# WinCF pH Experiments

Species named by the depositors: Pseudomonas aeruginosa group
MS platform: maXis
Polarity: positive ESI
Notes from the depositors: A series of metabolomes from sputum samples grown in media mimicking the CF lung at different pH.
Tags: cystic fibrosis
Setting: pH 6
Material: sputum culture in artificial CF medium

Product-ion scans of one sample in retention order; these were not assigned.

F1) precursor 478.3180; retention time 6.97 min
478.322 999
339.279 166
184.073 153
285.211 118
400.380 118
265.179 104
391.233 103
437.356 100
223.056 95
337.199 90
430.379 90
94.066 88
339.221 88
445.274 88
136.040 87
411.244 87
361.196 85
261.151 83
177.048 82
329.216 82
434.260 82
114.051 80
398.310 80
423.287 80
118.090 78
261.022 77
228.075 75
149.132 72
175.059 72
311.264 72
355.210 72
381.011 72
435.268 70
124.078 69
361.226 67
392.216 67

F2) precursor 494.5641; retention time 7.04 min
494.563 999
355.325 224
133.084 182
111.071 155
112.117 151
479.346 149
139.150 139
373.244 135
491.424 135
479.498 129
162.052 127
236.081 125
193.158 121
245.056 121
374.220 119
211.171 113
480.352 113
177.109 109
283.178 109
145.098 107
149.032 107
221.137 107
124.078 105
159.083 105
375.332 105
459.343 105
268.103 103
166.091 101
457.156 101
129.142 97
133.100 97
301.136 95
375.244 95
129.106 89
219.096 89
258.063 89

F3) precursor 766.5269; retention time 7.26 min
184.073 999
185.076 345
186.075 151
762.591 100
626.540 78
510.565 65
627.520 59
343.227 58
608.396 57
106.049 55
575.494 55
109.099 54
332.312 54
628.534 53
389.914 52
298.349 50
299.118 49
512.395 49
354.260 48
369.344 47
467.379 47
98.982 46
461.263 45
513.250 45
542.866 45
579.525 45
184.900 45
241.191 45
363.107 45
590.517 45
130.099 44
440.293 44
521.470 44
277.209 43
404.304 43
482.538 43

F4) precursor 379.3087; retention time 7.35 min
379.312 999
252.727 146
147.120 142
278.096 141
331.413 127
191.111 116
277.020 113
137.132 107
163.150 97
310.311 97
105.068 95
109.104 90
254.138 84
107.087 83
275.084 83
364.380 83
264.265 81
341.197 81
122.067 79
163.081 77
229.082 77
251.165 77
282.138 77
151.085 76
296.213 76
359.313 76
71.934 72
109.069 70
184.980 70
257.103 70
261.125 69
347.294 67
184.081 65
316.357 65
119.092 63
251.048 63

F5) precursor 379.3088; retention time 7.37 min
379.308 999
184.072 569
264.267 236
337.200 203
176.975 169
153.096 149
126.003 142
142.064 137
107.083 135
175.023 135
185.143 135
251.102 133
116.072 122
264.300 119
119.081 112
120.083 112
160.118 110
127.027 101
177.009 101
377.364 101
377.331 99
193.122 95
265.267 95
361.231 92
319.043 88
377.273 88
324.803 85
329.206 83
201.087 81
377.462 81
252.051 79
251.260 77
264.203 72
333.124 72
107.063 63

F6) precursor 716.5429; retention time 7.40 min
184.072 999
133.085 199
177.113 111
575.496 111
185.075 106
221.137 62
219.120 53
162.134 51
577.522 49
381.187 47
129.104 46
425.861 46
605.587 46
186.073 46
379.291 46
410.335 46
460.163 46
578.519 44
579.244 44
241.216 43
183.968 43
574.561 43
576.499 43
397.257 42
125.006 41
251.156 41
178.108 41
147.117 40
149.060 40
504.310 40
146.097 38
438.256 38
183.163 37
197.230 37
244.208 37
490.144 37

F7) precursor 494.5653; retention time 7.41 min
494.565 999
184.074 93
133.084 91
283.175 65
492.404 50
492.492 50
175.078 49
242.283 47
239.152 47
142.940 45
140.067 45
252.045 45
112.087 44
271.313 42
189.004 40
129.101 40
237.195 40
270.310 40
380.329 40
133.109 39
351.143 39
412.677 39
167.040 38
241.190 38
352.313 38
355.327 38
474.377 38
382.220 37
358.237 37
448.418 36
247.171 35
463.345 34
435.265 34
164.994 33
286.315 33
453.196 33

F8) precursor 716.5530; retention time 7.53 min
184.072 999
133.087 306
221.140 112
285.278 111
197.226 99
177.110 98
329.303 86
575.509 76
503.313 73
239.239 65
185.073 59
574.485 58
134.091 52
141.163 51
699.528 51
117.088 49
222.176 49
131.072 44
330.304 44
385.343 41
573.478 40
219.111 39
241.251 38
207.130 37
104.129 37
124.995 37
183.112 35
98.946 34
123.864 34
270.311 34
108.009 33
657.356 33
177.136 33
311.209 32
161.115 32
325.262 32

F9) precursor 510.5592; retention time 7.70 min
510.559 999
451.335 260
270.274 170
173.093 135
144.078 121
365.356 121
230.130 117
170.186 115
112.089 112
294.304 112
127.072 106
184.073 102
138.041 101
303.323 99
506.355 99
258.271 97
202.150 95
240.269 95
284.333 95
369.341 93
411.393 93
155.005 91
283.315 91
423.394 91
128.073 90
180.095 90
219.170 90
470.349 90
225.184 86
264.256 86
306.280 84
371.874 84
413.157 84
124.080 82
246.193 82
254.280 82

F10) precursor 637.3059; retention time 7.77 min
581.239 999
582.244 463
525.179 424
637.311 357
184.072 269
393.082 257
239.046 204
433.156 169
334.304 167
495.406 167
365.136 149
229.010 133
581.316 133
495.448 124
348.993 122
357.231 122
383.351 116
200.963 110
297.275 110
526.184 108
543.398 108
177.043 102
313.109 102
331.221 102
157.108 100
355.218 100
277.166 98
282.289 98
285.252 98
363.292 98
209.117 96
307.184 96
383.090 96
483.293 96
230.160 92
343.224 92

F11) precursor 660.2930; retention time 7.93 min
660.290 999
520.515 535
521.506 530
264.267 486
523.473 475
104.107 377
299.254 377
184.071 355
357.253 355
210.160 350
391.286 344
349.272 339
409.285 339
355.191 328
372.781 322
296.334 317
301.216 317
316.231 317
183.110 311
97.100 306
173.133 306
281.265 306
140.142 300
426.333 300
250.256 289
333.241 284
584.260 278
163.110 273
347.262 268
506.326 268
376.313 262
482.539 257
374.303 251
377.231 251
388.186 251
327.230 246

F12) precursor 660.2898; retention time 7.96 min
660.293 999
502.496 302
264.266 286
372.313 237
187.112 212
520.511 209
404.109 196
256.302 193
587.252 193
127.146 187
155.010 184
319.232 184
602.466 181
619.139 181
497.415 174
73.007 171
434.151 168
503.485 165
584.243 162
644.976 162
121.145 156
327.228 156
376.286 156
181.079 153
377.297 153
474.269 153
133.083 149
645.198 149
423.289 146
295.253 143
347.261 143
142.024 140
256.260 140
270.309 137
381.284 137
125.133 134

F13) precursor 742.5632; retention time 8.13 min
184.072 999
682.471 113
683.481 112
603.532 110
742.559 106
684.499 92
605.542 89
599.498 74
270.282 69
339.312 68
513.096 60
313.285 58
602.527 58
556.503 57
205.086 54
381.295 54
78.020 53
151.146 52
372.308 52
261.164 51
603.628 51
182.182 51
185.076 51
301.222 50
681.489 50
353.287 49
146.979 48
189.052 48
267.271 48
534.308 48
495.580 47
632.624 47
369.028 46
100.923 45
508.366 45
601.489 45

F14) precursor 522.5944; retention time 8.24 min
522.599 999
270.281 169
146.980 130
479.277 130
282.326 123
136.047 119
253.170 119
436.809 115
335.268 113
270.328 111
349.320 111
343.316 110
177.107 108
360.325 108
503.373 108
456.346 106
482.525 104
95.085 100
145.044 100
309.291 100
265.249 98
409.365 98
341.268 93
117.051 87
125.101 85
208.130 85
378.345 85
520.572 85
520.631 85
251.159 84
219.169 82
477.378 82
437.337 80
466.195 80
520.445 78
184.074 74

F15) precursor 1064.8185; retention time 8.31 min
782.568 999
783.566 788
784.575 309
785.578 276
236.161 183
783.347 168
556.441 164
354.346 158
760.570 142
221.178 117
782.475 108
127.108 106
788.587 106
834.594 104
518.505 99
824.523 99
723.485 97
673.611 95
789.486 93
868.697 93
266.164 88
666.474 88
755.542 88
782.698 88
778.488 86
784.663 86
494.576 82
706.591 82
802.215 82
655.578 80
573.526 78
1047.367 78
576.560 76
757.560 76
577.517 73
784.400 73

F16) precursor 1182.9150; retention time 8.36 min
782.566 999
783.575 540
810.599 123
842.371 103
337.266 102
829.835 102
184.071 100
784.585 100
788.617 95
369.124 91
832.574 91
837.696 91
510.565 89
366.147 86
729.533 84
741.555 84
771.593 84
832.615 82
423.337 79
760.575 79
772.593 77
782.709 75
118.081 74
115.865 72
841.685 72
199.132 70
754.571 70
761.615 70
770.627 70
784.768 70
814.616 70
825.632 70
494.563 68
780.540 68
798.532 68
823.645 68

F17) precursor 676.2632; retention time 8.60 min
676.262 999
407.141 686
408.148 196
599.218 159
330.241 112
101.057 107
178.116 107
389.222 107
325.321 103
235.044 101
184.097 100
422.371 100
312.254 98
494.560 98
325.268 96
326.287 94
332.082 89
366.390 89
524.860 89
270.177 87
342.891 87
196.128 86
462.291 86
280.254 84
307.220 84
410.136 82
413.064 82
205.089 80
225.217 80
263.243 80
322.838 80
341.307 80
425.236 80
657.104 80
658.276 80
144.070 79

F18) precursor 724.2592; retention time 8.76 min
184.072 999
683.232 922
685.231 278
684.239 234
666.487 183
185.077 135
146.982 120
543.499 106
164.007 89
321.277 79
103.122 76
186.077 76
621.306 74
720.584 72
542.486 70
264.252 67
667.490 66
285.257 65
686.233 65
104.113 64
394.363 61
682.342 60
363.288 59
665.425 58
102.091 57
116.073 57
167.071 57
209.233 57
386.343 57
668.490 57
724.251 57
413.262 56
495.586 55
217.080 54
307.294 54
521.503 54

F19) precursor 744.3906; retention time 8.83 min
184.072 999
124.087 397
605.549 315
606.549 182
185.074 136
604.537 88
600.508 88
125.086 84
683.496 76
603.532 54
607.556 50
742.552 50
249.285 48
643.306 47
105.071 45
313.263 44
565.269 40
195.001 39
126.105 38
204.081 38
122.095 37
599.497 37
111.113 36
164.007 36
263.244 36
109.098 35
108.928 35
266.249 34
265.254 34
434.445 34
247.236 33
681.083 33
124.999 32
268.270 32
537.526 32
588.544 32

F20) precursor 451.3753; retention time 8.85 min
294.311 999
226.250 915
258.278 859
230.250 784
436.485 784
282.313 710
121.100 700
409.352 654
164.925 588
212.236 579
64.979 560
267.209 551
280.258 551
394.346 551
448.893 551
268.292 523
180.103 486
437.403 486
275.098 467
400.353 467
312.281 458
184.070 448
186.088 448
254.282 448
354.327 448
72.047 439
98.098 439
254.319 439
263.198 439
163.145 430
403.238 430
417.370 430
131.067 420
253.138 420
437.494 420
229.922 411

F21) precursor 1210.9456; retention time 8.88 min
782.563 999
783.572 398
784.569 217
760.579 206
804.547 204
720.582 189
758.588 184
795.675 173
185.076 168
109.102 161
726.562 158
587.520 138
747.586 135
783.415 135
744.556 130
848.560 130
881.722 130
720.460 125
411.345 122
589.343 122
117.092 120
184.072 120
830.561 120
1077.403 120
412.992 115
785.596 115
341.227 112
784.622 112
786.608 110
796.584 110
808.590 107
825.636 105
605.532 102
858.631 102
643.530 99
818.688 99

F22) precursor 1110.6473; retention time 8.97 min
494.566 999
473.319 878
474.319 341
621.314 253
495.298 251
495.570 202
643.292 105
491.384 80
760.640 60
184.073 55
489.352 55
497.681 52
622.316 52
495.369 51
385.246 50
633.612 50
185.081 49
495.400 49
762.599 47
475.330 46
472.310 45
783.573 45
812.735 45
478.734 43
603.574 43
986.597 42
493.481 41
181.914 40
496.578 40
632.472 40
473.231 39
490.349 39
782.567 39
473.409 38
486.444 38
489.401 38

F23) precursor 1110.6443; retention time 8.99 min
494.564 999
473.314 271
474.315 181
495.565 169
495.292 68
475.311 60
490.350 56
784.567 52
487.423 46
761.594 45
800.549 45
638.349 44
850.559 43
494.654 42
783.640 41
417.248 40
490.394 40
312.342 38
781.557 38
184.079 37
782.561 37
489.379 36
336.174 35
604.597 35
275.747 34
771.548 34
491.407 33
492.169 33
621.307 32
473.242 32
605.602 32
633.755 31
496.288 30
623.587 30
808.580 30
361.185 30

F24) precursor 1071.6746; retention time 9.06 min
451.374 999
643.294 622
454.496 552
452.381 497
645.293 328
644.294 322
786.606 220
455.501 208
453.398 183
661.260 151
184.072 137
449.328 131
170.197 126
448.305 124
433.036 120
325.100 118
643.132 118
317.797 114
719.542 114
448.337 108
644.176 108
446.367 106
454.338 104
762.617 104
645.458 102
449.291 100
644.403 100
825.567 100
396.326 98
448.156 98
789.617 98
404.308 94
450.373 94
665.438 94
239.087 92
452.197 90

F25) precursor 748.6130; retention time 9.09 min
184.072 999
605.550 163
606.554 115
185.076 103
494.565 43
186.075 40
607.545 34
265.250 31
291.249 28
746.830 25
301.142 22
184.138 21
52.998 20
341.303 20

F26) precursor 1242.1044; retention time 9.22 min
760.583 999
184.072 665
761.585 420
762.578 287
758.562 188
854.695 143
786.600 141
703.576 137
787.604 137
735.574 127
734.572 123
756.551 123
761.501 123
841.557 117
521.508 115
853.667 115
748.622 113
375.296 107
749.590 107
813.609 100
736.634 98
781.544 98
783.557 98
832.559 96
758.739 94
832.599 92
754.523 88
442.780 86
534.526 86
800.041 86
760.520 84
782.581 84
760.222 82
813.665 82
871.672 82
708.571 78

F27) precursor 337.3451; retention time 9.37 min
296.143 999
97.106 690
205.192 690
254.145 554
109.100 545
95.089 536
130.127 509
213.115 509
88.080 472
298.160 454
142.161 445
243.128 445
298.304 427
191.081 418
237.112 418
255.125 381
303.196 354
279.119 327
293.170 318
251.109 291
322.157 272
237.134 245
312.997 218

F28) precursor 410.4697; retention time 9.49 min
410.470 999
186.221 46
214.255 39
270.312 34
392.319 30
408.367 29
95.089 28
135.114 28
200.202 27
167.145 25
124.998 23
184.073 23
408.319 23
232.937 23
319.699 22
220.003 22
242.283 22
264.266 21
299.190 21
366.379 21
212.233 21
277.967 21
408.423 19
352.361 19
158.194 19
164.075 19
252.777 19
268.299 18
241.268 18
407.070 18
159.095 17
255.039 17
378.396 17
249.259 16
241.806 16
187.209 15

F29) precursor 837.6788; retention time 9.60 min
184.072 999
494.566 124
776.599 119
482.519 119
510.558 85
185.074 81
363.250 79
834.607 77
771.616 67
177.110 66
833.612 65
835.661 63
361.306 60
776.665 60
286.009 57
778.678 57
369.312 56
835.597 56
497.565 55
775.530 54
264.269 54
249.131 53
361.269 53
179.009 52
525.364 52
186.077 51
469.376 50
434.531 49
450.370 48
782.553 48
780.759 47
345.726 47
146.985 46
362.271 44
524.372 44
550.605 44

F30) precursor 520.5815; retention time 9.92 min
520.581 999
123.113 180
268.299 169
337.165 116
139.114 108
218.274 100
382.446 100
506.572 100
270.313 96
155.913 94
518.558 94
382.365 93
458.369 91
239.190 90
282.314 90
432.368 88
254.281 87
271.317 87
284.297 87
369.324 85
424.432 85
475.427 85
501.427 85
167.092 84
416.443 84
372.855 82
482.540 81
264.267 80
518.497 80
125.068 77
184.144 77
298.268 77
352.203 77
454.006 77
160.957 75
326.073 75

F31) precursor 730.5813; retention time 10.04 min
184.071 999
590.557 119
264.267 116
185.078 104
532.507 103
550.524 98
151.097 94
728.631 92
728.590 81
98.056 74
727.584 73
536.299 73
343.219 67
286.312 65
713.582 65
162.993 64
325.275 64
392.289 63
256.266 61
313.270 59
187.857 58
241.219 58
521.510 58
269.205 58
98.987 56
153.093 56
425.437 55
446.374 55
454.300 55
137.130 54
279.085 54
444.315 54
110.078 53
319.220 53
319.280 52
544.497 50

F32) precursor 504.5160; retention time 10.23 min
504.517 999
475.102 583
268.304 510
333.311 510
166.120 503
502.411 496
270.318 476
140.157 456
242.288 456
121.099 449
255.225 442
223.203 429
227.096 422
461.449 409
386.196 382
501.348 375
124.085 369
256.266 362
501.508 362
277.247 355
404.352 355
125.082 342
301.245 342
163.034 335
227.027 335
458.499 335
459.248 335
308.384 329
324.672 329
457.405 329
502.457 329
57.898 322
198.186 322
249.148 322
417.332 322
462.274 322

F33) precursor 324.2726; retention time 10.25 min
324.272 999
99.029 69
107.085 61
117.067 58
109.107 57
212.959 57
112.019 56
109.068 55
114.016 54
114.037 54
99.013 51
133.096 51
154.070 51
270.166 46
314.125 45
132.080 44
178.136 43
268.157 42
201.091 41
168.083 40
190.001 40
322.259 40
322.316 40
146.097 38
135.078 37
311.155 37
306.227 35
113.058 35
225.111 34
282.160 34
293.141 32
137.951 28
182.068 26
210.766 22

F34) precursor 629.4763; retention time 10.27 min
629.475 999
317.209 244
339.288 147
123.957 142
115.088 132
313.270 132
357.294 125
161.818 123
110.074 119
118.086 115
147.105 115
296.269 113
309.221 113
524.591 113
337.276 111
363.366 111
424.321 111
237.214 110
264.262 110
268.300 110
315.288 110
496.556 110
510.567 108
534.604 108
125.095 106
277.210 104
132.096 102
282.320 98
464.507 98
548.542 98
109.074 94
219.020 93
364.276 93
431.955 93
464.421 93
627.527 93

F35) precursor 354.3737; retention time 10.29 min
354.374 999
184.074 159
336.417 132
200.204 130
336.368 130
231.134 128
270.279 128
124.108 120
124.090 119
298.311 119
281.303 113
321.299 107
188.079 103
278.297 103
148.084 99
264.260 99
102.089 97
310.348 97
111.105 95
225.096 93
123.120 91
109.101 89
112.113 87
335.666 87
150.974 84
151.147 84
149.133 82
294.322 82
337.354 78
97.100 76
148.982 76
203.105 72
254.136 72
228.109 70
151.040 68
151.074 68

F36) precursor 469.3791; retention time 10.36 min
466.529 999
268.299 989
226.252 751
318.283 664
240.270 614
450.502 593
287.173 573
244.263 563
467.528 522
254.287 482
282.311 482
228.229 472
258.278 451
238.250 370
201.203 360
245.266 345
421.345 340
451.462 340
163.113 330
268.333 330
164.104 325
240.233 325
296.331 325
467.392 320
351.226 310
200.102 304
254.247 304
160.038 299
118.089 294
255.284 294
135.120 289
153.160 289
161.131 289
422.476 289
127.112 274
227.252 274

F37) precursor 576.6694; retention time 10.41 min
576.668 999
520.745 154
492.688 128
574.757 100
243.192 99
475.577 97
139.082 95
251.143 90
319.320 88
333.168 83
132.141 81
417.492 79
151.163 76
574.647 74
177.176 72
315.152 71
573.737 71
131.120 69
139.113 68
133.126 67
510.715 67
524.387 67
556.698 67
442.841 66
574.838 66
323.916 64
176.119 63
539.814 63
496.673 62
528.634 62
185.169 61
528.506 61
573.666 61
273.222 59

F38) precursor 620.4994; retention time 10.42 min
521.381 999
333.166 866
335.166 668
523.378 645
522.385 625
336.172 262
333.232 204
334.172 184
618.789 182
521.447 168
315.149 156
335.205 142
510.715 124
137.176 122
389.466 120
565.429 119
115.120 117
166.144 117
490.507 117
524.387 113
290.205 112
307.686 112
191.193 110
560.660 108
241.221 106
589.661 106
358.172 105
423.477 105
110.109 103
577.474 103
264.893 101
465.539 101
124.125 99
133.127 99
143.166 99
311.338 99

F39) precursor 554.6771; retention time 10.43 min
551.791 999
492.698 900
464.659 823
552.773 553
510.705 463
273.341 454
301.376 454
493.695 407
538.676 369
518.712 343
537.745 343
499.597 321
551.614 309
123.155 296
218.143 287
207.233 270
263.992 270
310.371 270
466.700 270
221.220 266
138.168 261
282.231 261
552.878 261
110.102 257
111.116 257
224.133 257

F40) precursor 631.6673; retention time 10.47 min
631.669 999
313.361 276
375.352 186
319.313 183
576.660 128
314.359 115
593.560 102
175.193 101
216.140 97
377.379 97
221.178 90
209.164 89
379.386 89
172.125 87
242.205 87
576.395 86
255.317 85
97.127 83
310.262 83
197.089 81
531.800 81
353.360 79
629.747 78
344.422 75
111.121 71
291.308 71
339.370 71
124.123 70
576.700 70
590.620 70
291.270 68
461.230 68
320.317 65
459.418 65
